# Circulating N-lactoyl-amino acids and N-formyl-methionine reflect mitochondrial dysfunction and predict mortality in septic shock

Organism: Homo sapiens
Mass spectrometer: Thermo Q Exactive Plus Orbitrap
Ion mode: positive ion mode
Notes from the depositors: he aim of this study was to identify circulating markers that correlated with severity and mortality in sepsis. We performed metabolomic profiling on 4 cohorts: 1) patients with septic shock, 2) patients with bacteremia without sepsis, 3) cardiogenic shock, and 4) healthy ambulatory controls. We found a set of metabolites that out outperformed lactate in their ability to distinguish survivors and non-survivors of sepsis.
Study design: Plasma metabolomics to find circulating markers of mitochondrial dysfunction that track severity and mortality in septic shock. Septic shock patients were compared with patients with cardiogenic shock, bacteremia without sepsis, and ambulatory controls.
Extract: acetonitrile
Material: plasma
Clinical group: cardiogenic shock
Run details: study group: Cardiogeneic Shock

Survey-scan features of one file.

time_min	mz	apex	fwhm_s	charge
5.98	560.029	2.2e5	5	-
5.98	824.970	1.8e5	28	-
5.98	111.055	1.7e5	10	-
6.00	109.060	8.1e5	7	-
6.00	155.043	6.9e5	7	-
6.00	110.071	5.5e5	12	-
6.00	106.050	4.0e5	8	-
6.00	268.966	3.1e5	28	-
6.00	551.952	2.5e5	9	-
6.00	78.107	2.4e5	10	-
6.00	253.999	2.4e5	10	-
6.00	903.424	2.4e5	24	-
6.00	504.997	2.1e5	5	-
6.00	587.039	2.0e5	5	-
6.00	199.006	1.7e5	9	-
6.00	364.992	1.6e5	10	-
6.00	128.943	1.3e5	10	-
6.02	128.949	8.5e5	22	-
6.02	296.066	8.0e5	7	-
6.02	341.031	6.1e5	7	-
6.02	744.477	5.8e5	16	-
6.02	259.028	5.7e5	7	-
6.02	133.061	5.4e5	7	-
6.02	337.981	2.9e5	5	-
6.02	184.074	2.9e5	5	-
6.02	281.009	2.8e5	5	-
6.02	870.937	1.6e5	17	-
6.02	256.300	1.4e5	27	-
6.04	645.435	4.0e5	9	-
6.04	104.981	3.5e5	10	-
6.04	414.109	3.2e5	6	-
6.04	109.026	2.9e5	5	-
6.04	505.037	2.5e5	6	-
6.06	217.082	8.4e5	5	-
6.06	239.064	8.3e5	5	-
6.06	283.028	4.8e5	5	-
6.06	780.419	2.2e5	17	-
6.06	415.958	2.2e5	16	-
6.06	365.031	2.1e5	5	-
6.07	766.927	2.3e5	26	-
6.07	268.936	1.5e5	14	-
6.09	192.024	5.5e5	6	-
6.09	214.006	4.0e5	6	-
6.09	128.905	1.8e5	20	-
6.09	575.412	1.5e5	6	-
6.11	198.085	6.2e5	6	-
6.11	220.067	5.3e5	5	-
6.11	481.428	2.9e5	18	-
6.11	104.977	2.7e5	25	-
6.11	105.009	2.2e5	10	-
6.11	176.103	2.0e5	5	-
6.11	446.845	2.0e5	7	-
6.11	897.861	1.5e5	6	-
6.11	812.896	1.3e5	8	-
6.13	873.901	4.6e5	17	-
6.13	399.927	3.1e5	20	-
6.13	803.878	2.8e5	14	-
6.13	721.876	2.8e5	9	-
6.13	182.115	2.4e5	5	-
6.13	269.141	2.4e5	9	-
6.13	482.906	2.4e5	13	-
6.13	264.118	2.0e5	6	-
6.13	762.878	1.9e5	18	-
6.13	129.002	1.5e5	29	-
6.15	656.914	7.9e5	20	-
6.15	627.892	4.9e5	16	-
6.15	728.914	4.5e5	18	-
6.15	657.415	2.5e5	10	-
6.15	774.857	2.3e5	17	-
6.15	178.009	1.7e5	16	-
6.15	252.954	1.7e5	13	-
6.15	974.924	1.6e5	9	-
6.15	128.963	1.4e5	14	-
6.15	80.948	1.4e5	15	-
6.17	172.980	6.8e5	30	-
6.17	551.451	6.7e5	9	-
6.17	943.925	6.4e5	8	-
6.17	914.903	6.4e5	17	1
6.17	902.922	5.0e5	10	-
6.17	104.957	4.8e5	29	-
6.17	104.998	4.5e5	12	-
6.17	709.895	4.3e5	15	-
6.17	891.443	2.7e5	24	2
6.17	486.488	2.4e5	9	-
6.17	524.953	2.3e5	10	-
6.17	128.962	2.1e5	32	-
6.17	979.866	1.9e5	13	-
6.17	730.893	1.8e5	13	-
6.17	246.951	1.6e5	10	-
6.17	96.329	1.4e5	6	-
6.19	128.957	8.2e5	28	-
6.19	849.940	7.8e5	25	1
6.19	703.476	7.0e5	7	-
6.19	931.942	6.1e5	7	-
6.19	720.014	5.0e5	5	-
6.19	187.007	5.0e5	10	-
6.19	955.903	4.8e5	9	-
6.19	768.438	4.4e5	6	-
6.19	128.960	3.9e5	31	-
6.19	638.011	3.4e5	5	-
6.19	950.962	3.0e5	8	-
6.19	522.430	3.0e5	13	-
6.19	867.481	2.9e5	6	-
6.19	967.884	2.7e5	15	-
6.19	984.925	2.5e5	7	-
6.19	868.957	2.3e5	9	-
6.19	973.446	2.3e5	9	2
6.19	862.422	2.2e5	10	-
6.19	628.959	2.1e5	7	-
6.19	874.402	2.1e5	14	-
6.19	481.915	2.0e5	15	-
6.19	599.937	1.7e5	14	-
6.19	211.960	1.5e5	12	-
6.19	800.950	1.4e5	12	-
6.19	253.974	1.4e5	12	-
6.19	203.973	1.2e5	7	-
6.19	80.769	1.2e5	9	-
6.21	738.917	8.5e5	20	-
6.21	574.910	8.4e5	18	-
6.21	919.963	7.9e5	6	-
6.21	704.953	7.9e5	12	-
6.21	772.997	7.7e5	6	1
6.21	662.475	7.5e5	6	-
6.21	786.954	7.2e5	21	-
6.21	820.920	7.1e5	18	-
6.21	650.494	7.0e5	7	-
6.21	674.455	7.0e5	8	2
6.21	418.989	6.8e5	9	-
6.21	715.456	6.6e5	7	2
6.21	744.478	6.6e5	5	-
6.21	907.982	6.1e5	6	2
6.21	75.444	5.7e5	7	-
6.21	861.922	5.6e5	17	-
6.21	855.000	5.5e5	5	-
6.21	732.497	5.5e5	3	-
6.21	727.437	5.4e5	7	2
6.21	813.999	5.3e5	6	-
6.21	960.964	5.1e5	7	-
6.21	742.967	5.0e5	9	-
6.21	826.481	4.7e5	5	2
6.21	686.436	4.6e5	9	-
6.21	78.107	4.3e5	6	-
6.21	645.434	4.3e5	8	-
6.21	838.462	4.3e5	8	-
6.21	604.433	4.2e5	9	-
6.21	802.018	4.1e5	7	-
6.21	879.462	3.9e5	6	-
6.21	582.994	3.8e5	6	-
6.21	564.909	3.8e5	15	-
6.21	809.440	3.8e5	9	2
6.21	896.001	3.6e5	3	-
6.21	850.440	3.6e5	6	-
6.21	515.047	3.3e5	6	-
6.21	575.976	3.0e5	6	-
6.21	87.218	3.0e5	6	-
6.21	773.499	3.0e5	5	2
6.21	996.905	2.9e5	9	-
6.21	255.986	2.8e5	9	-
6.21	469.448	2.6e5	18	-
6.21	554.999	2.4e5	26	-
6.21	308.990	2.3e5	22	-
6.21	938.863	2.3e5	7	-
6.21	442.950	2.3e5	10	-
6.21	187.080	2.2e5	9	-
6.21	892.919	2.1e5	14	-
6.21	763.943	1.9e5	8	-
6.21	129.003	1.8e5	16	-
6.21	459.922	1.8e5	9	-
6.21	745.655	1.7e5	6	-
6.21	108.249	1.6e5	9	-
6.21	71.657	1.5e5	15	-
6.21	693.921	1.3e5	7	-
6.21	708.885	1.3e5	6	-
6.21	128.969	1.3e5	15	-
6.21	123.003	1.2e5	16	-
6.23	510.449	7.6e5	12	-
6.23	779.918	7.1e5	18	-
6.23	615.912	7.1e5	17	-
6.23	646.912	6.5e5	18	-
6.23	785.479	6.3e5	7	-
6.23	602.922	6.1e5	21	-
6.23	592.452	5.9e5	9	-
6.23	791.899	5.5e5	15	-
6.23	810.916	4.6e5	16	-
6.23	684.925	4.4e5	17	-
6.23	563.431	3.9e5	18	-
6.23	542.927	3.9e5	10	-
6.23	439.925	3.7e5	17	-
6.23	278.944	3.6e5	29	-
6.23	624.929	3.6e5	13	-
6.23	856.860	3.0e5	9	-
6.23	706.933	2.6e5	10	-
6.23	885.881	2.4e5	17	-
6.23	360.947	2.3e5	8	-
6.23	788.934	2.2e5	17	-
6.23	186.912	1.9e5	8	-
6.23	733.856	1.9e5	14	-
6.23	611.918	1.4e5	15	-
6.23	244.960	1.2e5	6	-
6.23	391.284	9.6e4	27	-
